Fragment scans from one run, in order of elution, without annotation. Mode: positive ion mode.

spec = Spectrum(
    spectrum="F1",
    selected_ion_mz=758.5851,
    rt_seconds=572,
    x=np.array([148.0049, 184.8887, 227.2045, 228.2072, 233.1941, 277.2169, 284.8140, 345.2451, 476.2836, 486.2771, 719.5358, 755.5111, 756.5341]),
    abundance=np.array([8, 5, 100, 22, 5, 6, 5, 7, 13, 5, 6, 6, 31])
)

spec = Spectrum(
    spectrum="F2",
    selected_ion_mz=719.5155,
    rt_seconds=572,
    x=np.array([227.2030, 264.2719, 719.5157]),
    abundance=np.array([1, 1, 100])
)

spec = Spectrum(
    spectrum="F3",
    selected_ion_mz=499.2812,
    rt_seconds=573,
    x=np.array([97.1087, 184.8954, 499.2816]),
    abundance=np.array([5, 7, 100])
)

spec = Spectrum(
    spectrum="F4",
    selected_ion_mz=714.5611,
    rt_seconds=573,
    x=np.array([121.1041, 201.1658, 227.2040, 228.2070, 233.1926, 246.1614, 264.2721, 277.2198, 309.2600, 310.2672, 319.2448, 320.2463, 337.2556, 338.2572, 339.2709, 355.2691, 356.2704, 414.3064, 415.3086, 430.3013, 431.3062, 714.5583]),
    abundance=np.array([4, 5, 100, 10, 5, 4, 8, 6, 10, 8, 5, 4, 8, 6, 9, 12, 7, 21, 7, 4, 5, 7])
)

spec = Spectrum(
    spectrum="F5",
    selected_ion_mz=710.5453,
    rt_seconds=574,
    x=np.array([145.1023, 149.1344, 199.1512, 201.1647, 213.1685, 215.1837, 227.1479, 227.2049, 245.1565, 309.2623, 310.2642, 319.2445, 337.2563, 338.2597, 355.2664, 356.2685, 412.2890, 413.2921, 414.3040, 430.2982, 431.3027, 708.1826]),
    abundance=np.array([19, 12, 11, 8, 9, 17, 9, 22, 23, 100, 26, 10, 63, 20, 66, 27, 29, 8, 17, 58, 21, 10])
)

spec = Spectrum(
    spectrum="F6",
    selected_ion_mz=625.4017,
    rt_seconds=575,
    x=np.array([393.9757, 413.9824, 415.9774, 455.9910, 475.9968, 477.9951, 540.0118, 541.0162, 558.0237, 622.0359, 623.0391, 625.4009]),
    abundance=np.array([3, 2, 2, 2, 3, 4, 12, 2, 4, 100, 25, 16])
)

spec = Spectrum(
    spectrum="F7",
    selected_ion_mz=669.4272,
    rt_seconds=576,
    x=np.array([227.2022, 228.2065, 357.2819, 413.2658, 414.3089, 641.4554, 666.6361, 669.4264]),
    abundance=np.array([31, 6, 1, 2, 2, 3, 1, 100])
)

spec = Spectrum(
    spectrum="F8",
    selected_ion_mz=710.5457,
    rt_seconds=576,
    x=np.array([125.0988, 133.0884, 145.1039, 149.1354, 201.1657, 209.1346, 211.1540, 227.1462, 227.2019, 245.1583, 277.2142, 309.2605, 310.2692, 319.2477, 337.2595, 355.2667, 356.2693, 412.2861, 430.2999, 431.2945, 707.1752, 708.1793]),
    abundance=np.array([16, 19, 28, 20, 27, 17, 19, 20, 31, 31, 20, 99, 19, 20, 83, 100, 25, 57, 35, 24, 29, 48])
)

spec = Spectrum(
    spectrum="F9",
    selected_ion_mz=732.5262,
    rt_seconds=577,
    x=np.array([158.0848, 189.0088, 199.1509, 213.0197, 213.1670, 225.1651, 319.2470, 321.2634, 337.2572, 338.2551, 357.2834, 359.1584, 412.2890, 413.2935, 414.3039, 430.2947, 671.4629, 716.5344, 717.5274, 729.4319, 730.4276, 732.5344]),
    abundance=np.array([22, 14, 10, 9, 11, 11, 20, 9, 66, 15, 25, 46, 66, 28, 19, 9, 19, 15, 9, 9, 9, 100])
)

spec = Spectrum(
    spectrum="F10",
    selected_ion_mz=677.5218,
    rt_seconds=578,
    x=np.array([109.1040, 133.1038, 135.1190, 147.1193, 149.1348, 161.1344, 175.1494, 189.1657, 193.1238, 215.1818, 221.1561, 247.1727, 261.1876, 303.2352, 304.2368, 339.2717, 355.2667, 357.2826, 358.2863, 536.5443, 538.5286, 675.4893]),
    abundance=np.array([7, 6, 10, 7, 11, 9, 9, 8, 7, 7, 10, 14, 7, 35, 10, 8, 11, 88, 27, 6, 7, 100])
)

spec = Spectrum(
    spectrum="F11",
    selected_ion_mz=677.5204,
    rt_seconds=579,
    x=np.array([121.1031, 133.1038, 135.1191, 147.1185, 161.1338, 175.1501, 189.1659, 195.1411, 203.1835, 247.1721, 261.1833, 303.2384, 304.2382, 339.2711, 355.2650, 356.2746, 357.2818, 358.2862, 536.5486, 538.5248, 675.4338, 675.4883]),
    abundance=np.array([8, 9, 13, 14, 10, 13, 14, 15, 8, 11, 8, 38, 9, 9, 17, 9, 100, 34, 23, 14, 28, 69])
)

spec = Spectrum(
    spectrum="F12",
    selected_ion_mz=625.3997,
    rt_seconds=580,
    x=np.array([393.9756, 413.9836, 455.9936, 475.9965, 477.9946, 540.0122, 541.0198, 558.0207, 622.0357, 623.0389, 625.3995]),
    abundance=np.array([3, 2, 3, 3, 5, 11, 2, 4, 100, 24, 19])
)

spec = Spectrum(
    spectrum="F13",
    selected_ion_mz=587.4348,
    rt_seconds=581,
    x=np.array([262.2558, 264.2711, 475.3062, 476.3094, 558.0294, 587.4357]),
    abundance=np.array([1, 1, 1, 1, 1, 100])
)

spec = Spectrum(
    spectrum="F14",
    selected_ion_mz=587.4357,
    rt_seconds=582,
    x=np.array([236.1764, 262.2591, 264.2713, 266.2899, 282.2850, 284.2997, 475.3105, 548.5448, 549.5468, 558.0271, 566.5586, 587.4351]),
    abundance=np.array([1, 1, 2, 1, 1, 2, 1, 2, 1, 1, 1, 100])
)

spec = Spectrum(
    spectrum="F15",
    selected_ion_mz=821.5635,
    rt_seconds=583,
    x=np.array([820.5497, 821.4065, 821.5656, 821.7650]),
    abundance=np.array([2, 1, 100, 1])
)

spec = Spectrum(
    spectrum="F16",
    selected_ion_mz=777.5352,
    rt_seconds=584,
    x=np.array([147.0665, 223.0661, 267.0020, 281.0536, 285.0124, 297.0842, 299.0664, 341.0215, 342.0206, 355.0735, 356.0756, 357.0703, 359.0344, 360.0320, 371.1072, 372.1019, 416.0460, 429.0952, 431.0929, 445.1216, 775.5303, 777.5366]),
    abundance=np.array([1, 4, 2, 4, 3, 2, 7, 4, 2, 18, 8, 4, 6, 1, 5, 2, 1, 6, 2, 2, 1, 100])
)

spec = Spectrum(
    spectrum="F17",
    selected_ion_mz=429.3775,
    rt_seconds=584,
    x=np.array([137.0968, 149.0998, 159.1197, 163.1142, 165.0928, 166.0958, 175.1136, 177.0924, 177.1306, 179.1058, 191.1088, 201.1255, 205.1231, 219.1399, 233.1559, 247.1726, 261.1842, 289.2202, 303.2369, 373.3133, 427.3115, 429.3760]),
    abundance=np.array([4, 12, 5, 18, 100, 13, 6, 16, 5, 4, 17, 4, 16, 8, 6, 5, 4, 3, 5, 4, 5, 21])
)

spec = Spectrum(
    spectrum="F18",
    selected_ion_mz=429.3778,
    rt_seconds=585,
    x=np.array([109.1027, 135.0815, 137.0979, 139.0775, 149.0976, 163.1133, 164.1171, 165.0931, 166.0965, 173.1346, 175.1142, 177.0926, 177.1311, 187.1141, 191.1081, 201.1286, 205.1253, 206.1266, 215.1448, 219.1399, 247.1740, 429.3764]),
    abundance=np.array([3, 3, 5, 3, 14, 17, 3, 100, 10, 3, 8, 19, 3, 4, 15, 5, 14, 3, 3, 7, 3, 13])
)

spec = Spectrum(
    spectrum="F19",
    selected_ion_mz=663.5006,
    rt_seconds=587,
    x=np.array([128.0327, 133.0882, 216.9256, 252.2708, 264.2721, 334.2380, 403.2634, 421.2716, 422.2765, 435.2859, 436.2950, 558.4554, 576.4669, 577.4719, 578.4642, 601.5060, 606.4868, 628.6033, 645.4840, 646.4871, 661.4738, 663.4992]),
    abundance=np.array([2, 1, 1, 1, 2, 2, 1, 11, 3, 2, 1, 2, 13, 3, 1, 1, 2, 1, 4, 1, 2, 100])
)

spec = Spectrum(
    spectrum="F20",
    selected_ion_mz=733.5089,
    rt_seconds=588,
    x=np.array([158.9667, 310.3174, 414.3089, 415.3044, 436.2843, 454.2993, 455.3052, 476.2816, 659.5079, 716.5284, 730.4907, 733.5102]),
    abundance=np.array([1, 1, 1, 1, 1, 5, 2, 3, 3, 1, 1, 100])
)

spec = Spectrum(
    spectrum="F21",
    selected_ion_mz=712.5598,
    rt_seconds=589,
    x=np.array([133.1039, 147.1187, 149.1341, 158.0815, 161.1339, 175.1506, 201.1646, 211.1535, 215.1829, 229.1629, 243.2128, 252.1622, 278.1791, 292.1991, 304.1940, 321.2633, 339.2717, 340.2766, 414.3045, 415.3080, 454.2992, 710.5428]),
    abundance=np.array([4, 4, 4, 8, 7, 4, 5, 8, 15, 7, 4, 4, 5, 4, 8, 11, 32, 6, 100, 25, 11, 21])
)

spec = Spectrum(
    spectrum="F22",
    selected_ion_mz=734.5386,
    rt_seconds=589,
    x=np.array([310.3192, 355.2701, 415.3066, 437.2862, 454.2973, 455.3030, 476.2817, 477.2836, 606.4938, 659.5009, 660.5106, 669.4277, 716.5379, 717.5287, 731.4846, 732.5228, 734.5397]),
    abundance=np.array([1, 1, 2, 1, 6, 3, 5, 2, 1, 3, 1, 1, 2, 2, 1, 3, 100])
)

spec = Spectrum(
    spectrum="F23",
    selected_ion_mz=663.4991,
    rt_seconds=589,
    x=np.array([89.0622, 90.9780, 128.0329, 133.0875, 165.0905, 233.1915, 264.2721, 282.2890, 334.2402, 404.2662, 421.2715, 422.2780, 436.2908, 495.2743, 558.4608, 576.4657, 577.4769, 601.4986, 606.4858, 645.4907, 646.4826, 663.4979]),
    abundance=np.array([1, 1, 3, 1, 1, 2, 5, 1, 1, 1, 11, 3, 2, 1, 2, 9, 5, 1, 1, 3, 1, 100])
)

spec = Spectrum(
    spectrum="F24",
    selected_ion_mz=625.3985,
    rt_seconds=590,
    x=np.array([393.9767, 413.9788, 455.9928, 476.0010, 477.9957, 540.0129, 541.0135, 558.0231, 622.0356, 623.0394, 625.4001]),
    abundance=np.array([3, 2, 3, 3, 5, 12, 3, 3, 100, 29, 23])
)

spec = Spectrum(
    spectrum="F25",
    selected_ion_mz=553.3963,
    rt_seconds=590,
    x=np.array([263.2006, 312.1770, 313.1842, 314.1879, 315.1821, 550.6343, 551.6409, 553.3962]),
    abundance=np.array([7, 2, 100, 20, 5, 4, 3, 46])
)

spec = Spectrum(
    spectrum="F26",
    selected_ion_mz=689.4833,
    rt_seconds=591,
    x=np.array([85.0658, 216.9270, 277.2175, 287.1975, 304.1920, 313.1833, 314.1883, 321.2747, 339.2746, 414.2462, 414.3050, 553.3953, 554.3996, 656.4746, 686.4341, 686.4862, 686.6140, 687.4798, 689.4821]),
    abundance=np.array([2, 1, 1, 1, 1, 11, 3, 2, 3, 3, 6, 14, 3, 6, 2, 8, 2, 4, 100])
)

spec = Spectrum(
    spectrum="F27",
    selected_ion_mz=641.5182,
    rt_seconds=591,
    x=np.array([106.0515, 125.1357, 145.0627, 146.0687, 163.0747, 237.2249, 238.2273, 251.2393, 266.2513, 267.2545, 280.2708, 284.2586, 294.2466, 295.2489, 308.2610, 312.2583, 313.2621, 326.2720, 330.2647, 381.2781, 399.2895, 623.5066]),
    abundance=np.array([37, 6, 52, 5, 7, 100, 20, 13, 44, 12, 7, 7, 50, 17, 9, 36, 6, 6, 6, 17, 26, 6])
)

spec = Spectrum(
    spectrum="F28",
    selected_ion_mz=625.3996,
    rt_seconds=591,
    x=np.array([393.9752, 415.9771, 455.9937, 476.0006, 477.9952, 540.0114, 541.0139, 558.0214, 622.0356, 623.0381, 625.4000]),
    abundance=np.array([3, 3, 3, 3, 4, 11, 3, 4, 100, 26, 23])
)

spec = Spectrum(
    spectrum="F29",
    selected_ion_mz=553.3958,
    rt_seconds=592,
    x=np.array([263.2016, 313.1836, 314.1876, 315.1827, 550.6337, 551.6373, 553.3953]),
    abundance=np.array([5, 100, 16, 6, 6, 4, 41])
)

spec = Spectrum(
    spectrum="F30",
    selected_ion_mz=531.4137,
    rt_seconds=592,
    x=np.array([71.0881, 73.0302, 77.0068, 85.1029, 97.1025, 100.1254, 105.0016, 106.0051, 106.9995, 111.1166, 123.0113, 169.1972, 177.0231, 184.8907, 273.1911, 291.1998, 345.2157, 346.2149, 531.4115]),
    abundance=np.array([5, 10, 3, 10, 3, 2, 100, 5, 4, 2, 5, 4, 3, 2, 3, 3, 12, 4, 3])
)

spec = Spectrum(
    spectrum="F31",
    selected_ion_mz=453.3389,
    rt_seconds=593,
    x=np.array([187.0388, 188.0420, 189.0408, 450.2952, 451.2993, 453.3347]),
    abundance=np.array([100, 15, 3, 38, 12, 16])
)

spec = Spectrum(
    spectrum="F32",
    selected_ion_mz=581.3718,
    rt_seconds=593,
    x=np.array([80.9476, 135.1151, 189.1666, 206.8956, 218.9228, 262.2536, 264.2738, 282.2829, 324.2937, 561.4940, 562.5340, 579.4486, 581.3729]),
    abundance=np.array([1, 1, 1, 1, 1, 1, 1, 2, 1, 1, 1, 1, 100])
)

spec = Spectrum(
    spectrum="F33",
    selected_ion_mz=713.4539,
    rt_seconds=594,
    x=np.array([158.0819, 163.1531, 189.1666, 201.1642, 211.1515, 215.1798, 229.1609, 243.2130, 252.1599, 321.2605, 332.2243, 339.2707, 340.2700, 414.3051, 415.3065, 416.3176, 570.3966, 710.4686, 710.5350, 711.1641, 711.5240, 713.4539]),
    abundance=np.array([5, 3, 3, 4, 3, 6, 4, 2, 3, 5, 2, 14, 2, 40, 18, 5, 6, 2, 5, 3, 4, 100])
)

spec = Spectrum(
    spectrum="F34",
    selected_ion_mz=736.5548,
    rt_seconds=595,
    x=np.array([310.3276, 313.1779, 357.2818, 361.1742, 414.3006, 417.2505, 454.2963, 455.3052, 457.2999, 458.2747, 464.2889, 569.3903, 570.3969, 571.3799, 669.4257, 670.4312, 697.4804, 733.5162, 734.5381, 736.5583]),
    abundance=np.array([6, 7, 9, 6, 27, 6, 59, 17, 6, 10, 10, 92, 37, 14, 8, 11, 6, 12, 100, 94])
)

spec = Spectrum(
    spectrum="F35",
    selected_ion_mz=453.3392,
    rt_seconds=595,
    x=np.array([80.9500, 184.8909, 187.0390, 188.0406, 205.0481, 450.2974, 451.2961, 453.3346]),
    abundance=np.array([3, 4, 100, 15, 3, 35, 7, 8])
)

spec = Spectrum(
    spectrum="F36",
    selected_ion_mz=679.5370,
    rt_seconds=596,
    x=np.array([95.0867, 121.1035, 135.1188, 147.1187, 149.1337, 161.1344, 163.1493, 177.1651, 181.1247, 195.1405, 203.1818, 215.1821, 221.1566, 247.1727, 261.1889, 275.2026, 305.2516, 321.2606, 339.2704, 355.2667, 357.2820, 358.2860]),
    abundance=np.array([4, 6, 9, 5, 6, 5, 10, 5, 5, 10, 4, 8, 8, 10, 8, 7, 17, 5, 9, 10, 100, 25])
)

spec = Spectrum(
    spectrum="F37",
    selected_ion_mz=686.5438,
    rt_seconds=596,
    x=np.array([145.1036, 147.1200, 149.1333, 199.1503, 201.1662, 215.1832, 227.1453, 227.1802, 245.1565, 257.2504, 309.2610, 310.2654, 311.2686, 319.2446, 337.2560, 338.2607, 355.2666, 356.2697, 412.2898, 413.2928, 430.3004, 431.3056]),
    abundance=np.array([22, 9, 15, 8, 9, 5, 16, 7, 23, 5, 83, 23, 6, 13, 58, 18, 100, 23, 27, 7, 45, 16])
)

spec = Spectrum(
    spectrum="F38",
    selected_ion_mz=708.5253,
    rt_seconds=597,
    x=np.array([145.1036, 149.1351, 199.1491, 201.1677, 213.1669, 215.1798, 227.1449, 227.1819, 245.1550, 309.2614, 310.2665, 319.2443, 337.2575, 338.2581, 355.2670, 356.2698, 412.2877, 430.2989, 431.3064, 452.2941, 633.4979, 708.5255]),
    abundance=np.array([2, 2, 1, 2, 2, 1, 2, 2, 2, 14, 1, 2, 11, 1, 12, 2, 4, 8, 2, 2, 1, 100])
)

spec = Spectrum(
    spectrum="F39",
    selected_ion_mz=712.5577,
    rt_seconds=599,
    x=np.array([145.1031, 147.1169, 149.1346, 159.1185, 199.1506, 215.1809, 227.1463, 245.1569, 309.2602, 310.2639, 319.2441, 337.2545, 338.2596, 355.2676, 356.2694, 412.2883, 413.2931, 430.2981, 431.3000, 709.5300, 710.5320, 712.5516]),
    abundance=np.array([26, 9, 13, 10, 19, 10, 13, 16, 100, 24, 19, 57, 13, 75, 20, 25, 11, 50, 11, 92, 28, 8])
)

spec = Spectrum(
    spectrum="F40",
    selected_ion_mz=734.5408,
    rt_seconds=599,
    x=np.array([95.0873, 167.0080, 187.0429, 276.9819, 310.3261, 339.2663, 340.2825, 414.3145, 452.2836, 454.3048, 458.2773, 569.3902, 673.4768, 697.4817, 730.5008, 731.5105, 732.5209, 734.5406]),
    abundance=np.array([1, 1, 1, 1, 1, 1, 1, 1, 2, 1, 1, 1, 1, 2, 1, 6, 3, 100])
)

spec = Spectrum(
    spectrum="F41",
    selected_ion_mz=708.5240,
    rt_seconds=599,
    x=np.array([145.1004, 149.1329, 158.0823, 201.1688, 215.1829, 227.1468, 241.1677, 245.1560, 259.1720, 279.2170, 309.2627, 310.2659, 319.2441, 337.2581, 338.2607, 355.2681, 356.2669, 412.2824, 419.2596, 430.3014, 705.5264, 708.5250]),
    abundance=np.array([3, 4, 3, 4, 3, 3, 3, 5, 3, 3, 24, 5, 2, 14, 4, 26, 5, 4, 4, 15, 9, 100])
)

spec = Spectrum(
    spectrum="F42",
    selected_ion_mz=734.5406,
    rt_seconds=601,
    x=np.array([187.0392, 414.3036, 436.2886, 454.2929, 464.2876, 699.4895, 718.5457, 719.5569, 731.5236, 732.5219, 732.5831, 734.5402]),
    abundance=np.array([1, 2, 3, 3, 2, 1, 10, 3, 4, 8, 1, 100])
)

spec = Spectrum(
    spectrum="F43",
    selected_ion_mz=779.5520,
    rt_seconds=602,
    x=np.array([310.3286, 341.0222, 355.0735, 464.2932, 625.4285, 713.4509, 777.5493, 779.5519]),
    abundance=np.array([1, 1, 1, 1, 1, 1, 1, 100])
)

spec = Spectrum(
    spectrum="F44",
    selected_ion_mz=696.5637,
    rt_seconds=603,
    x=np.array([135.1178, 158.0832, 161.1355, 175.1121, 201.1649, 215.1818, 229.1615, 229.1981, 243.2136, 266.1812, 287.1985, 297.2547, 318.2110, 321.2601, 339.2727, 340.2809, 414.3040, 415.3065, 419.2605, 420.2668, 427.2558, 669.4883]),
    abundance=np.array([10, 17, 8, 4, 9, 11, 6, 5, 7, 6, 11, 6, 9, 13, 30, 9, 100, 32, 13, 5, 11, 27])
)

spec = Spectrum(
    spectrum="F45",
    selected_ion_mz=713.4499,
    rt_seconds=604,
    x=np.array([125.0955, 145.1036, 209.1361, 237.0825, 309.2607, 319.2453, 331.2612, 337.1644, 337.2578, 338.1731, 339.2726, 341.1578, 355.0737, 355.2649, 356.2733, 357.2824, 412.2817, 430.2981, 710.5474, 711.4374, 711.5532, 713.4528]),
    abundance=np.array([2, 3, 3, 3, 2, 3, 2, 4, 6, 4, 1, 2, 4, 7, 2, 2, 1, 4, 2, 2, 4, 100])
)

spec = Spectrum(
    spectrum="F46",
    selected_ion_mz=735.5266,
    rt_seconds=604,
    x=np.array([80.9492, 325.2135, 355.2649, 397.2734, 412.2884, 419.2564, 420.2607, 436.2815, 464.2772, 608.5110, 677.5134, 678.5187, 679.5182, 697.4921, 698.4838, 699.4980, 700.5045, 718.5413, 719.5444, 732.5016, 735.5244]),
    abundance=np.array([1, 1, 1, 2, 1, 9, 2, 1, 1, 1, 1, 1, 1, 2, 1, 4, 2, 1, 1, 1, 100])
)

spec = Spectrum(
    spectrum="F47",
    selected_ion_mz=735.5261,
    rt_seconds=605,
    x=np.array([187.0370, 397.2818, 419.2572, 436.2914, 464.2935, 608.5049, 669.4225, 670.4297, 677.5137, 691.4984, 697.4996, 699.4996, 700.5008, 701.5177, 718.5488, 719.5436, 732.5272, 733.5230, 735.5244]),
    abundance=np.array([1, 1, 5, 1, 1, 2, 1, 1, 2, 1, 2, 5, 2, 1, 1, 2, 2, 1, 100])
)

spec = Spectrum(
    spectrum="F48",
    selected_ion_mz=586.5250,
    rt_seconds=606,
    x=np.array([252.2713, 253.2745, 264.2714, 265.2753, 266.2784, 282.2812, 283.2867, 568.5148, 583.3778]),
    abundance=np.array([10, 3, 100, 19, 2, 19, 4, 5, 5])
)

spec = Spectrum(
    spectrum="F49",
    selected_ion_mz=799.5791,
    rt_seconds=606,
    x=np.array([216.9298, 269.2510, 270.2540, 277.2200, 307.2676, 456.2629, 738.4964, 799.5776]),
    abundance=np.array([2, 3, 2, 2, 1, 2, 2, 100])
)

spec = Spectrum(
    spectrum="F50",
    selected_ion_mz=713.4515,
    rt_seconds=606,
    x=np.array([309.2585, 337.1728, 337.2500, 355.2682, 471.3568, 497.2856, 710.5431, 711.1763, 711.5576, 713.4518]),
    abundance=np.array([2, 1, 2, 2, 1, 4, 10, 1, 5, 100])
)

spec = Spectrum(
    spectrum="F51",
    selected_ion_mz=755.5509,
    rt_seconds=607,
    x=np.array([216.9250, 233.1946, 269.2535, 307.2716, 419.2581, 471.3374, 669.5001, 695.5268, 699.4936, 700.5090, 701.4971, 717.5088, 718.5173, 723.4889, 755.5526]),
    abundance=np.array([1, 1, 2, 1, 1, 1, 1, 1, 2, 2, 1, 1, 1, 1, 100])
)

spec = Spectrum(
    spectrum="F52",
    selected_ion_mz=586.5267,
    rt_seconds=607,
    x=np.array([252.2726, 264.2715, 265.2753, 266.2868, 282.2824, 283.2844, 471.3543, 558.0240, 568.5099, 583.3824, 584.3820]),
    abundance=np.array([8, 100, 15, 2, 16, 3, 2, 3, 3, 9, 3])
)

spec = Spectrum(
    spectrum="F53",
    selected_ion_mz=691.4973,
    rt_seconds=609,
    x=np.array([201.1642, 206.8963, 294.2082, 321.2582, 355.2570, 414.3054, 625.4052, 691.4990]),
    abundance=np.array([1, 1, 3, 2, 1, 3, 2, 100])
)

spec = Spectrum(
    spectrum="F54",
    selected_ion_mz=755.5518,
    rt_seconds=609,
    x=np.array([80.9476, 148.0083, 269.2521, 419.2533, 476.2780, 486.2649, 699.5053, 723.5000, 752.5170, 753.4935, 755.5527]),
    abundance=np.array([3, 2, 3, 2, 2, 3, 3, 6, 2, 2, 100])
)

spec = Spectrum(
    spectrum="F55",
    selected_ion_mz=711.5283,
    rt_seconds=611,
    x=np.array([133.0868, 135.1201, 175.1485, 198.1169, 201.1664, 269.2548, 339.2736, 414.3067, 415.3068, 454.3009, 584.5108, 635.5070, 636.5130, 692.5303, 709.1779, 709.4882, 711.5265]),
    abundance=np.array([1, 1, 1, 1, 1, 1, 1, 3, 1, 2, 1, 1, 1, 2, 1, 1, 100])
)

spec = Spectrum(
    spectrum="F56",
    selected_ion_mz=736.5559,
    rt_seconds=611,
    x=np.array([233.1945, 339.2783, 436.2931, 454.2971, 455.2972, 660.5358, 661.5284, 662.5138, 669.4261, 718.5416, 732.5161, 733.5236, 734.5298, 736.5559]),
    abundance=np.array([1, 1, 1, 5, 1, 1, 2, 1, 2, 1, 1, 6, 2, 100])
)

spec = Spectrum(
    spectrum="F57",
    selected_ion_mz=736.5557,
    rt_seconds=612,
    x=np.array([454.2979, 661.5212, 662.5295, 669.4359, 670.4282, 718.5343, 719.5391, 732.5222, 733.5228, 734.5269, 736.5574]),
    abundance=np.array([4, 2, 1, 3, 1, 1, 1, 1, 7, 3, 100])
)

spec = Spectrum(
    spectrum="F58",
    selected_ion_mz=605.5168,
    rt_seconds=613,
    x=np.array([158.9634, 216.9212, 236.2395, 237.2377, 250.2550, 305.2434, 321.2430, 322.2434, 323.2602, 324.2638, 325.2617, 557.4963, 602.5349, 603.4418, 603.5031, 605.5177]),
    abundance=np.array([1, 1, 3, 1, 1, 1, 13, 1, 38, 7, 1, 1, 2, 5, 17, 100])
)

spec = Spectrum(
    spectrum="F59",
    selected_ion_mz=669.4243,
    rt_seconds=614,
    x=np.array([414.3034, 667.4966, 669.4261]),
    abundance=np.array([3, 100, 80])
)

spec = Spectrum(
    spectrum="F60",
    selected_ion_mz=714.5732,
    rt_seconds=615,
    x=np.array([149.1332, 158.0817, 161.1349, 189.1647, 201.1655, 211.1515, 215.1826, 229.1612, 229.1974, 243.2119, 266.1776, 278.1810, 304.1936, 321.2613, 332.2259, 339.2716, 340.2763, 414.3039, 415.3069, 416.3110, 711.5380, 712.5464]),
    abundance=np.array([4, 10, 5, 4, 6, 7, 9, 8, 4, 5, 5, 5, 5, 16, 4, 32, 10, 100, 30, 6, 27, 11])
)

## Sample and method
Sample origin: Homo sapiens
Acquired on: maXis
Preparation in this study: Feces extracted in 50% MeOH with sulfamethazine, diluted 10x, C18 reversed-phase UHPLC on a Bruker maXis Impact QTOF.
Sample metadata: clinical group: HIV infection with opioid and methamphetamine addiction; material: feces; method: C18 RP-UHPLC, Bruker maXis Impact; extract: 50% methanol; treatment: with buffer
Study: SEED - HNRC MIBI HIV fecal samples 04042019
